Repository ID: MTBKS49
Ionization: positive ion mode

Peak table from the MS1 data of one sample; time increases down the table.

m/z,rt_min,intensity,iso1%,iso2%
605.375,16.94,5.2e1,-,-
461.328,16.95,9.6e1,36,-
747.508,16.95,8.9e1,-,-
645.414,16.95,5.2e1,-,-
479.350,16.95,5.0e1,-,-
811.547,16.95,4.4e1,-,-
233.194,16.96,5.4e1,-,-
729.500,16.97,1.1e2,53,-
848.587,16.97,9.5e1,-,-
826.554,16.97,8.6e1,41,-
834.574,16.97,8.3e1,65,50
613.452,16.97,6.4e1,-,-
337.272,16.97,6.2e1,-,-
926.591,16.97,5.8e1,-,-
583.439,16.97,5.3e1,-,-
475.339,16.97,5.3e1,-,-
469.284,16.97,4.5e1,34,-
788.534,16.98,1.2e2,51,-
831.572,16.98,9.3e1,47,-
778.558,16.98,8.9e1,60,36
857.411,16.98,6.2e1,-,-
515.375,16.98,5.6e1,34,-
748.506,16.98,4.7e1,-,-
1085.862,16.99,5.7e1,29,-
767.544,17.00,7.9e1,-,-
501.361,17.01,1.3e2,-,-
810.546,17.01,7.8e1,-,-
787.472,17.01,6.6e1,-,-
541.392,17.01,1.4e2,48,23
720.414,17.02,8.5e1,-,-
321.317,17.02,6.5e1,-,-
743.443,17.02,5.7e1,-,-
721.429,17.02,4.7e1,-,-
698.451,17.03,1.5e2,51,14
658.422,17.03,1.1e2,-,-
760.445,17.03,7.1e1,33,-
228.200,17.03,4.6e1,-,-
952.610,17.04,8.6e1,61,-
953.611,17.04,6.2e1,-,-
610.190,17.05,9.8e1,56,51
621.276,17.08,6.6e1,-,-
693.371,17.08,5.2e1,-,-
517.301,17.09,1.3e2,32,100
144.982,17.10,5.0e1,-,-
569.423,17.12,7.3e1,-,-
975.559,17.13,1.1e2,-,-
888.542,17.13,7.1e1,43,-
1045.493,17.13,5.6e1,-,-
933.543,17.13,4.3e1,-,-
615.497,17.14,1.3e2,25,-
391.286,17.14,1.2e2,34,-
489.358,17.14,6.2e1,-,-
111.118,17.15,9.9e1,14,-
371.317,17.15,6.0e1,-,-
639.286,17.15,5.2e1,-,-
554.516,17.15,4.3e1,-,-
959.580,17.16,2.0e2,59,21
609.302,17.16,1.4e2,-,-
419.314,17.16,1.2e2,-,-
595.478,17.16,1.2e2,48,-
928.580,17.16,9.9e1,70,-
429.370,17.16,8.6e1,29,-
621.277,17.16,8.1e1,-,-
102.075,17.16,7.5e1,-,-
655.286,17.16,4.9e1,-,-
651.287,17.16,4.8e1,60,-
109.102,17.16,4.5e1,-,-
976.558,17.17,7.4e1,-,-
1045.509,17.17,6.1e1,-,-
726.507,17.17,5.4e1,-,-
419.319,17.17,1.2e2,-,-
409.385,17.17,1.0e2,43,-
597.491,17.17,6.2e1,50,-
1043.500,17.17,5.4e1,57,-
956.634,17.18,1.4e2,-,-
267.270,17.18,9.7e1,-,-
142.098,17.18,6.0e1,-,-
149.024,17.19,4.9e1,-,-
770.582,17.23,7.7e1,34,-
569.428,17.23,7.5e1,-,-
606.290,17.24,1.8e2,-,-
848.512,17.25,6.2e1,-,-
108.908,17.27,9.4e1,-,-
188.960,17.27,4.3e1,-,-
327.252,17.28,8.8e1,25,-
929.573,17.28,5.4e1,-,-
888.538,17.29,6.6e1,-,-
102.081,17.32,8.1e1,-,-
190.963,17.34,4.9e1,-,-
391.288,17.34,5.8e1,-,-
615.499,17.34,4.6e1,-,-
948.733,17.36,6.9e1,51,21
904.711,17.37,1.0e2,-,-
765.554,17.37,5.3e1,-,-
929.585,17.37,4.3e1,-,-
106.908,17.38,1.1e2,-,-
763.529,17.38,6.0e1,-,-
663.459,17.39,1.0e2,48,-
860.675,17.40,1.1e2,53,-
928.569,17.40,8.3e1,-,-
234.964,17.40,4.4e1,-,-
816.655,17.42,1.2e2,-,-
772.617,17.43,1.5e2,43,-
569.450,17.43,1.5e2,-,-
771.512,17.44,2.0e2,-,-
787.485,17.44,1.6e2,-,-
857.430,17.44,1.3e2,-,-
740.499,17.44,1.2e2,-,-
698.454,17.44,1.1e2,-,-
855.427,17.44,1.1e2,62,-
660.440,17.44,6.4e1,37,-
543.408,17.44,5.8e1,41,-
722.431,17.44,5.8e1,-,-
503.371,17.44,4.9e1,-,-
699.447,17.44,4.8e1,-,-
501.360,17.44,4.6e1,-,-
700.468,17.45,9.5e1,43,-
503.378,17.45,6.0e1,-,-
658.417,17.45,5.6e1,44,-
720.416,17.45,5.0e1,-,-
728.592,17.45,1.2e2,48,16
570.459,17.45,6.4e1,-,-
609.308,17.45,5.5e1,-,-
677.442,17.45,5.5e1,-,-
307.232,17.45,4.3e1,-,-
788.489,17.46,7.4e1,-,-
684.563,17.47,8.0e1,-,-
731.464,17.48,5.5e1,-,-
775.545,17.48,4.4e1,73,-
595.477,17.49,1.9e2,-,-
813.501,17.49,1.8e2,59,-
820.601,17.49,1.5e2,48,-
684.572,17.49,9.5e1,41,-
673.442,17.49,5.2e1,-,-
859.611,17.49,5.0e1,-,-
569.426,17.50,1.4e2,-,-
529.394,17.50,1.4e2,-,-
818.582,17.50,1.2e2,50,-
489.363,17.50,1.1e2,37,-
838.576,17.50,6.3e1,40,-
757.530,17.50,5.0e1,66,-
686.454,17.50,8.7e1,54,-
587.459,17.50,6.3e1,-,-
641.539,17.50,4.7e1,-,-
633.407,17.50,4.7e1,59,-
726.489,17.51,1.3e2,61,-
640.546,17.51,7.9e1,-,-
828.521,17.51,5.5e1,-,-
748.460,17.52,8.2e1,-,-
771.485,17.52,5.0e1,-,-
768.530,17.52,4.3e1,-,-
552.481,17.54,5.6e1,-,-
182.192,17.58,9.8e1,-,-
928.576,17.58,5.5e1,-,-
103.133,17.59,6.1e1,-,-
848.511,17.59,5.2e1,-,-
103.958,17.60,9.8e1,-,-
342.266,17.60,6.2e1,-,-
721.371,17.61,4.3e1,-,-
102.092,17.65,8.6e1,-,-
677.378,17.73,5.2e1,-,-
570.499,17.74,4.6e1,-,-
229.145,17.78,5.3e1,-,-
614.491,17.81,1.8e2,-,-
767.403,17.81,1.8e2,-,-
764.390,17.81,1.8e2,-,-
801.412,17.81,1.8e2,-,-
595.474,17.81,1.7e2,-,-
597.490,17.81,1.6e2,-,-
838.494,17.81,1.3e2,-,-
304.893,17.81,1.3e2,-,-
102.967,17.81,1.3e2,-,-
156.995,17.81,8.6e1,-,-
161.973,17.81,6.9e1,-,-
101.011,17.82,2.1e2,-,-
370.797,17.82,2.0e2,-,-
400.791,17.82,1.6e2,-,-
1042.520,17.82,1.4e2,-,-
335.151,17.82,1.4e2,-,-
185.991,17.82,1.3e2,-,-
548.210,17.82,1.3e2,102,-
395.739,17.82,1.2e2,-,-
111.523,17.82,1.1e2,-,-
520.728,17.82,1.0e2,-,-
505.191,17.82,9.2e1,-,-
276.898,17.82,8.6e1,-,-
102.509,17.82,7.5e1,-,-
444.846,17.82,4.5e1,-,-
103.962,17.83,1.9e2,-,-
267.896,17.83,1.5e2,-,-
273.894,17.83,1.1e2,-,-
119.963,17.83,1.1e2,-,-
118.963,17.83,8.7e1,-,-
275.896,17.83,8.6e1,-,-
105.962,17.83,7.9e1,-,-
590.680,17.83,6.4e1,-,-
100.014,17.83,2.0e2,-,-
135.975,17.83,1.1e2,-,-
153.963,17.83,1.1e2,-,-
109.970,17.83,1.1e2,-,-
